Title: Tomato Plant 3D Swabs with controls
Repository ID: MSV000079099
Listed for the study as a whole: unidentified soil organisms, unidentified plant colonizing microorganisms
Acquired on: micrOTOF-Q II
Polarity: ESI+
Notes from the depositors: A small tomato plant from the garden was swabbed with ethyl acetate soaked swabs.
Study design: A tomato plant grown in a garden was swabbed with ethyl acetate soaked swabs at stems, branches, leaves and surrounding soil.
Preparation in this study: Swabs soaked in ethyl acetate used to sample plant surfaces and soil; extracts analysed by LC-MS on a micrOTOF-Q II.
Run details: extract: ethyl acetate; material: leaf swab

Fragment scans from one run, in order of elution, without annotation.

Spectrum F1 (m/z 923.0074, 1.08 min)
238.9576 147
250.9201 141
339.9430 239
433.9464 206
453.9486 597
454.9352 136
545.9711 418
650.0100 136
677.9688 999
789.9910 744
790.9995 212
923.0007 581

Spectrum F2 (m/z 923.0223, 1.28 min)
248.9171 212
321.9294 195
339.9476 151
341.9442 151
433.9272 184
453.9372 201
545.9444 324
565.9702 424
657.9615 167
675.9923 151
677.9792 631
731.3275 212
789.9907 530
791.0095 218
923.0255 999

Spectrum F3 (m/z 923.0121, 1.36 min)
259.9489 279
319.9316 330
321.9303 314
431.9276 167
433.9392 183
545.9572 147
552.2711 203
563.9456 172
565.9545 320
657.9680 228
677.9669 731
678.9623 259
789.9864 335
923.0082 999

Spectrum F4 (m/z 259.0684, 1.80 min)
123.1162 357
128.1071 188
145.0489 575
162.0748 125
184.1591 145
193.1384 121
198.9290 61
202.1052 999
203.1133 67
218.9295 50
219.1120 81
234.9333 89
236.9505 83
254.9592 113

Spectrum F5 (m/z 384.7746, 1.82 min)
123.1188 153
184.1667 65
193.1379 88
202.1059 344
222.0848 70
228.1195 65
234.1766 106
235.0807 61
235.1824 108
256.8434 58
284.1870 267
285.1886 73
295.1892 88
302.1916 124
318.8983 80
324.2080 114
331.2064 80
384.7700 999

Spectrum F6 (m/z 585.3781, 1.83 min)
202.1096 386
284.1860 420
302.2016 67
308.8699 82
324.2202 80
332.8325 67
384.8924 67
385.2678 346
386.2826 58
386.7956 63
391.4482 67
402.2115 193
403.2110 68
410.8401 63
452.7784 92
466.8296 68
467.3402 156
585.3726 999

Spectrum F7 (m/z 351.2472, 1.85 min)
123.1176 287
145.0471 221
146.0548 104
184.1730 153
193.1406 544
202.1097 999
203.1156 144
206.1472 88
224.1515 90
245.1501 185
284.1864 380
285.1902 197
302.1974 230
324.2192 236
334.7356 398
335.2313 185
345.2499 152
349.1759 270

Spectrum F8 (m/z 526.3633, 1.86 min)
184.1709 185
202.1083 102
284.1801 108
302.1940 96
324.2284 136
334.7282 229
335.0933 78
335.2333 105
375.7668 210
376.2743 140
385.2640 131
386.2713 78
388.8930 72
434.7819 120
445.8209 67
485.2806 226
496.8357 76
526.3608 999

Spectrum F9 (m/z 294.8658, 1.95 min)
123.1169 326
126.0522 54
143.0930 322
145.0500 480
159.0655 267
162.0763 57
184.1321 67
193.1423 261
202.1090 999
203.1100 126
216.1270 386
217.1260 65
227.1387 83
228.1246 81
243.1494 64
245.1532 87
250.1568 82
284.1842 121

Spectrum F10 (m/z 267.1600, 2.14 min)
145.0655 130
146.1020 54
147.0552 86
168.0988 73
184.1174 86
190.0687 86
217.0842 142
218.0947 145
265.1506 119
267.1560 999

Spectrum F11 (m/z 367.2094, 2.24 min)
143.1117 93
145.0552 85
174.9750 52
193.1432 85
236.1305 61
248.1396 50
250.8825 91
251.1272 147
263.0837 129
265.1340 157
279.1611 103
309.1648 103
327.8865 87
349.1925 178
365.2010 446
367.2103 999

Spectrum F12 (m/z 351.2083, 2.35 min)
123.0787 70
177.0849 67
194.0577 44
202.1099 83
211.1039 46
235.1181 56
254.8665 67
267.0935 48
268.0760 48
276.0601 86
277.1055 48
278.0895 55
284.7057 72
285.1899 81
293.1758 109
297.1033 55
349.1943 204
351.2119 999

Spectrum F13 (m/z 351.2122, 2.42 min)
207.1253 39
233.0611 48
245.0510 53
312.0849 31
333.2077 94
334.0489 33
349.1960 407
351.2164 999

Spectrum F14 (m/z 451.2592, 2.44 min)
265.1083 51
335.1726 137
349.2115 61
363.1623 59
393.2286 116
394.2338 96
416.2375 61
417.2630 98
419.2093 108
431.2665 57
433.2572 98
447.2632 61
448.2968 67
449.2518 685
451.2632 999

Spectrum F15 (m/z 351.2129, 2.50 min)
197.1146 73
233.0278 73
249.0081 88
266.1835 79
267.1122 52
293.1848 61
307.1707 96
311.7661 69
333.2013 86
334.1979 65
349.1961 443
351.2140 999

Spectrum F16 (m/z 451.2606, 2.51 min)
165.1129 64
251.1400 50
259.8464 54
291.1576 70
309.0729 52
309.1735 56
314.8486 52
318.1828 56
335.1842 176
336.1868 54
349.1979 110
359.2476 66
377.1880 91
391.1997 77
393.2444 58
433.2492 56
449.2460 450
451.2625 999

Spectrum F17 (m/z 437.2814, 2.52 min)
217.0794 48
240.0966 53
253.0581 53
267.0975 40
269.0681 52
279.1628 73
307.1483 61
317.1660 43
319.1570 48
338.2329 190
339.2351 54
377.2235 130
417.2583 124
418.2517 49
419.2809 82
434.2557 61
435.2600 999
437.2823 648

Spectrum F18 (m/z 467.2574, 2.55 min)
158.0824 73
199.1485 77
209.1329 58
211.1486 49
213.1630 85
227.1537 59
241.1931 51
293.2269 54
295.2371 76
309.2564 52
319.2431 487
320.2466 125
337.2540 768
338.2576 254
412.2843 999
413.2901 380
414.2947 58
430.2958 62

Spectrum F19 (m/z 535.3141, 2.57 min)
320.0047 62
337.2560 70
353.2234 66
379.2059 61
393.2092 77
417.2270 73
419.2259 113
433.2541 87
477.2873 190
478.2590 60
486.2509 111
501.2661 61
504.2619 297
517.3151 78
522.2556 86
532.3124 64
533.3043 347
535.3145 999

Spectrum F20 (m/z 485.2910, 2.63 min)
134.1072 370
196.0513 370
253.0990 431
261.1122 698
281.0883 336
337.2617 801
381.7992 336
406.2361 362
412.2873 999
413.2707 474
414.2734 353
430.2859 620
451.0733 353
470.2908 723
476.2863 336
482.2779 456
483.2649 637
483.6740 336

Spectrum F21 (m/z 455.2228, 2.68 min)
119.0878 139
136.0856 73
196.0425 81
202.1083 56
284.2045 73
290.0986 75
321.0476 95
340.3565 54
359.1375 60
369.1883 81
373.1845 64
395.2433 102
415.2001 60
420.2374 98
447.1515 62
452.2819 129
453.2625 135
455.2257 999

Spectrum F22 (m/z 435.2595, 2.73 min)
191.1423 95
291.0713 72
291.2015 110
292.1542 86
298.8053 95
301.1468 65
333.1952 106
351.1837 70
377.2337 68
415.2064 86
417.2717 61
432.2753 74
433.2561 999

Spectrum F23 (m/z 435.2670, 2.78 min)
143.0966 48
156.0825 39
250.1299 36
277.1600 35
291.1575 33
293.1790 51
295.0922 49
319.1931 38
333.1056 44
335.1848 35
345.2046 41
372.8025 34
389.2493 41
417.2717 65
418.2583 42
431.2356 44
433.2590 337
435.2722 999

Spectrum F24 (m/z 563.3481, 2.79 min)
249.1593 118
251.1268 129
291.1263 115
349.1668 175
362.2748 164
363.1762 123
364.2108 129
402.9216 115
419.2574 132
421.2531 132
447.2713 166
461.2909 172
463.2617 135
488.0652 138
517.3105 135
559.2952 129
560.3322 164
561.3394 999

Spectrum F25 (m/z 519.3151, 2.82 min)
161.0592 48
282.1195 57
291.1593 54
319.1618 47
332.6947 45
335.1783 48
343.0052 50
363.2136 62
417.2642 65
457.2543 50
459.2619 126
461.2823 68
462.2860 60
501.3202 53
502.2991 48
516.2917 90
517.3049 578
519.3228 999

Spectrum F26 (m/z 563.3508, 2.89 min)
189.1160 79
227.1302 96
245.1382 89
249.1482 81
355.2153 124
363.2220 95
387.2370 101
401.2194 73
421.2494 90
445.2483 139
449.2895 96
505.3134 157
506.3046 127
525.3082 102
545.3384 102
560.3230 89
561.3395 713
563.3511 999

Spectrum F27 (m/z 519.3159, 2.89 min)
239.1396 83
263.1544 59
265.1345 83
309.1671 66
313.0643 68
317.1695 74
319.1442 59
333.1899 68
359.2219 76
403.2196 68
405.2200 73
419.9624 68
442.8122 80
461.2843 113
501.3145 114
516.3062 74
517.3055 491
519.3210 999

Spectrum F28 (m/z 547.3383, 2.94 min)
125.0954 163
184.1350 163
199.1246 159
271.0732 141
333.1599 144
345.2595 178
359.2489 159
379.2170 152
387.2405 303
388.2470 215
405.2332 155
419.2497 192
431.2730 314
447.2685 144
489.3190 170
491.3162 170
544.3210 237
545.3434 999

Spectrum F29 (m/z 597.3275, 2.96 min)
167.1093 36
227.1287 50
249.1068 44
265.1367 40
293.1982 33
308.1723 33
352.2199 30
373.2112 28
383.2107 41
387.2445 40
409.2169 268
410.2176 81
437.2036 147
438.2092 65
527.3046 29
594.3468 33
595.3369 278
597.3237 999

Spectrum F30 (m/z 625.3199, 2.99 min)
171.0964 55
189.1070 40
193.1123 31
211.0968 117
227.1331 90
342.1832 40
382.1847 33
415.2280 36
426.1766 28
434.2417 31
437.2130 367
438.2074 118
439.2147 37
471.1244 28
489.2266 28
531.6157 30
623.3485 75
625.3182 999
